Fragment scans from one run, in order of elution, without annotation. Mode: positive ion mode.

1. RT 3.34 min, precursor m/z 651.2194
337.104 100
304.110 17
317.142 15
141.089 14
338.113 13
377.097 13
337.161 13
447.023 12
200.139 12
384.923 12

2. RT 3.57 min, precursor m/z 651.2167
337.106 100
338.109 26
293.166 14
409.116 14
312.753 14
427.076 14
231.100 14
461.699 14
156.891 13
382.116 13

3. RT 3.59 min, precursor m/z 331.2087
149.061 100
105.035 35
202.098 16
188.969 15
143.089 14
184.064 14
150.062 14
329.198 13
130.067 12
186.030 12

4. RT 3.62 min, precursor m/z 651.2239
337.109 100
54.952 15
533.141 15
333.170 14
338.109 14
351.041 14
308.151 13
137.057 13
212.898 12
286.940 12

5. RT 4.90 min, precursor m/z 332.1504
149.061 100
105.033 40
101.059 18
269.075 17
212.122 17
187.154 16
213.072 15
127.007 14
106.039 14
119.089 14

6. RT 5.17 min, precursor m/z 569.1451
569.147 100
500.086 41
188.054 35
155.028 24
501.088 20
240.025 19
233.081 18
407.060 17
294.036 16
418.180 16

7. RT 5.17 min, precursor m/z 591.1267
591.127 100
355.153 10
185.049 10
568.049 9
461.033 9
589.100 9
367.021 8
292.105 8
250.158 8
305.908 8

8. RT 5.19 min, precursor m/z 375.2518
375.253 100
135.086 17
92.060 16
154.989 16
105.074 15
149.058 15
102.092 15
277.043 15
170.045 14
251.106 14

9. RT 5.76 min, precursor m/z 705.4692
385.236 100
386.236 37
343.225 37
344.229 16
389.231 14
387.248 12
387.210 8
345.246 7
383.216 4
469.807 4

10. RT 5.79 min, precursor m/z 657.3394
337.105 100
338.109 29
410.142 15
161.104 14
140.068 13
293.135 13
335.045 13
254.041 13
285.125 13
158.146 12

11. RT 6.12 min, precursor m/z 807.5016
401.228 100
402.229 35
383.216 30
417.210 22
428.220 21
389.231 18
431.238 16
83.949 16
366.119 15
144.842 15

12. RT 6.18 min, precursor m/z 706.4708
387.250 100
327.230 24
388.253 18
341.211 15
337.105 7
287.234 6
345.196 5
338.106 5
142.953 5
389.245 4

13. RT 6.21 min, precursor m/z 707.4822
387.253 100
388.254 24
389.264 20
327.231 19
390.230 14
341.207 13
385.236 12
389.232 12
328.236 11
343.220 11

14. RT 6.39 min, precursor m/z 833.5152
429.262 100
367.225 64
369.241 47
427.245 35
430.265 30
428.247 15
368.227 15
370.245 9
431.271 5
371.244 5

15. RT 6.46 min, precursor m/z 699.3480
337.105 100
338.105 46
367.225 23
385.234 13
297.134 11
340.106 11
371.159 9
339.106 8
120.091 8
371.229 8

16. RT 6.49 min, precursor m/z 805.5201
367.224 100
427.244 47
428.244 17
368.229 15
401.259 15
403.246 7
403.281 7
389.225 6
439.239 6
123.079 6

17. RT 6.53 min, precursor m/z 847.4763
443.220 100
444.226 32
383.197 27
445.222 20
384.203 9
465.217 7
340.191 7
245.188 7
444.280 7
140.068 6

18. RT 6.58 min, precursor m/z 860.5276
427.247 100
456.273 67
367.224 66
428.248 19
457.278 14
368.225 14
309.215 12
371.157 12
307.200 8
429.259 8

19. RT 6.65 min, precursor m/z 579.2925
301.141 100
302.151 19
219.121 11
124.898 10
155.088 10
369.252 10
245.084 10
298.149 10
226.952 9
169.103 9

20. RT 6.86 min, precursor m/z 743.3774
337.105 100
338.109 18
369.240 10
429.261 7
339.117 5
338.151 4
440.274 3

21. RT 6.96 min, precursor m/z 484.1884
395.317 100
396.325 33
337.105 22
379.316 19
351.089 14
88.082 14
140.073 14
369.245 13
79.050 13
177.063 12

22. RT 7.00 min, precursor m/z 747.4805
325.215 100
385.236 61
326.217 27
386.237 15
338.101 9
399.252 9
327.216 8
443.271 8
325.171 7
387.239 7

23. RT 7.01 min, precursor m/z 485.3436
485.345 100
395.311 16
269.143 8
194.923 8
397.033 8
203.097 8
366.020 7
453.197 7
373.239 7
110.071 7

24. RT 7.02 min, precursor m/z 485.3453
485.346 100
220.090 6
178.094 5
251.156 5
282.139 5
471.809 5
208.094 4
109.100 4
324.043 4
179.109 4

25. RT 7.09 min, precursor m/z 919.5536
471.273 100
411.250 43
351.231 30
472.275 28
412.254 11
473.278 9
291.207 4
352.232 4
269.227 3
270.228 2

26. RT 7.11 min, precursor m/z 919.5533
471.272 100
411.251 66
472.276 40
351.231 36
291.211 16
412.255 11
352.233 11
473.280 8
269.229 5
413.257 5

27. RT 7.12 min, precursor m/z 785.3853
337.105 100
338.108 26
339.112 16
471.272 11
351.228 10
413.259 7
412.267 6
472.283 6
269.234 6
277.139 5

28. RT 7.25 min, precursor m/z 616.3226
351.229 100
411.250 52
291.209 37
352.234 22
292.208 18
269.223 16
167.045 16
412.252 15
227.174 15
309.216 13

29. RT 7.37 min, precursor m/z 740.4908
740.493 100
708.469 9
357.247 9
709.465 8
121.067 6
358.235 6
337.261 5
347.188 5
341.175 5
325.220 5

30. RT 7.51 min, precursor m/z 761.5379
761.535 100
195.106 20
296.042 18
432.967 15
306.176 14
311.145 14
133.088 14
151.121 14
129.058 14
256.824 14

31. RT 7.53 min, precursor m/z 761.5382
761.537 100
277.971 14
598.960 14
268.150 14
282.967 14
515.382 14
191.184 14
583.172 14
316.208 13
362.825 13

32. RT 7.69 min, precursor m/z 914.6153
914.617 100
373.147 12
111.121 12
290.138 11
437.824 11
267.141 11
365.129 11
316.148 10
574.377 10
144.154 10

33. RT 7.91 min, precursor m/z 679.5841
351.287 100
353.298 12
352.291 12
337.104 10
234.032 10
129.076 9
168.040 9
273.025 9
346.864 9
351.850 9

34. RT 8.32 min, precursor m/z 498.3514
168.040 100
151.014 41
353.306 17
354.305 17
179.067 16
167.047 16
169.044 15
441.215 15
152.020 14
329.209 14

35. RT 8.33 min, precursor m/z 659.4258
659.430 100
327.230 16
341.215 10
498.288 10
491.941 10
505.283 9
343.224 9
379.161 8
339.204 8
219.144 8

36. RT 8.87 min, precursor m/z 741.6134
741.621 100
380.317 40
357.202 17
299.858 17
113.097 16
132.985 15
134.032 15
339.869 15
295.123 15
123.083 14

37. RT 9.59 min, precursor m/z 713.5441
234.222 100
235.225 19
236.231 12
518.490 11
208.895 9
185.155 9
350.349 9
177.115 9
397.124 8
107.969 8

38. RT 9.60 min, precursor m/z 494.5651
494.568 100
184.888 26
253.040 21
309.102 19
63.904 16
221.130 14
365.166 14
162.908 13
337.101 13
242.846 13

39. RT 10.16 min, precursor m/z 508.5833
508.584 100
184.890 25
107.979 20
371.161 19
254.288 19
145.088 16
169.034 15
321.258 15
109.067 15
221.153 15

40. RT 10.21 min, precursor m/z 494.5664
494.569 100
100.116 19
140.104 16
233.027 16
176.026 15
234.023 15
360.146 14
216.923 14
80.951 13
251.053 13

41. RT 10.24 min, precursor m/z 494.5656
494.564 100
134.021 17
244.134 17
163.083 16
185.104 16
242.874 15
147.014 15
177.121 15
251.134 15
258.119 15

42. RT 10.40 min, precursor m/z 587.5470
587.548 100
161.031 17
279.202 15
107.085 14
203.069 14
250.171 14
282.275 14
460.351 14
300.288 13
271.120 13

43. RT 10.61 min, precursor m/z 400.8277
399.312 100
399.214 49
399.147 25
176.076 20
187.111 17
197.078 17
285.076 16
138.907 15
243.077 15
196.864 14

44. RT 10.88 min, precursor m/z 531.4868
531.479 100
155.113 16
177.010 16
319.017 16
296.953 16
529.370 15
104.007 15
162.883 15
113.059 15
295.140 14

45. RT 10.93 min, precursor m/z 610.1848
355.072 100
239.096 53
356.071 41
299.062 38
285.011 37
221.086 30
357.070 28
167.057 27
149.046 20
301.056 18

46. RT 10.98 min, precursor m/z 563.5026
563.501 100
282.280 49
310.312 36
237.107 20
191.071 19
210.126 18
311.315 17
310.235 17
249.157 17
202.034 16

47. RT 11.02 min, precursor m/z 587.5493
587.548 100
198.861 16
194.089 14
317.210 14
90.988 14
211.093 14
226.076 14
134.092 13
107.965 13
462.342 13

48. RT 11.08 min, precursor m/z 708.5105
551.327 100
607.389 99
663.454 73
495.266 55
608.392 42
664.451 35
162.052 27
552.331 24
311.889 18
439.204 17

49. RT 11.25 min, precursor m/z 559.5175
559.514 100
557.427 32
82.948 27
147.015 23
337.108 20
80.951 19
254.060 19
190.022 18
133.083 18
208.891 18

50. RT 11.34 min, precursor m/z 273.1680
148.089 100
230.143 57
189.136 20
124.093 17
157.097 17
201.113 16
230.113 16
213.115 15
231.144 15
120.078 14

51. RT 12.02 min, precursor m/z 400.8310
399.310 100
216.925 26
250.251 17
343.224 17
341.136 16
134.116 16
398.081 16
228.925 14
399.224 14
311.171 14

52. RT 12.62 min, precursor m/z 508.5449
508.544 100
135.006 26
256.262 23
237.113 12
104.007 12
163.000 12
254.834 11
124.091 10
237.150 10
323.171 10

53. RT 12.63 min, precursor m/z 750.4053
709.386 100
710.381 87
711.373 55
226.953 27
711.512 24
712.391 24
510.565 18
216.925 16
49.002 16
215.132 15

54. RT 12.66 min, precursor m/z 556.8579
226.956 100
216.922 88
218.916 74
156.142 51
196.865 49
508.542 48
186.117 45
298.280 45
166.919 44
233.025 43

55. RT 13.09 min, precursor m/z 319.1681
319.168 100
213.114 63
237.114 18
212.108 16
236.112 14
123.064 13
250.118 12
278.141 12
238.110 11
107.059 10

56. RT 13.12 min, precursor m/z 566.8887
226.952 100
158.967 48
90.978 28
565.121 15
282.283 14
176.062 14
381.989 14
132.996 13
226.979 13
225.022 13

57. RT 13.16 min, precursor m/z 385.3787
324.325 100
325.329 41
261.120 16
133.028 15
198.083 14
85.067 14
91.058 12
343.200 12
331.137 11
231.082 11

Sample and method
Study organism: Porites
MS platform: maXis
Method: maXis QTOF
Title: Coral Interface Metabolomics
Accession: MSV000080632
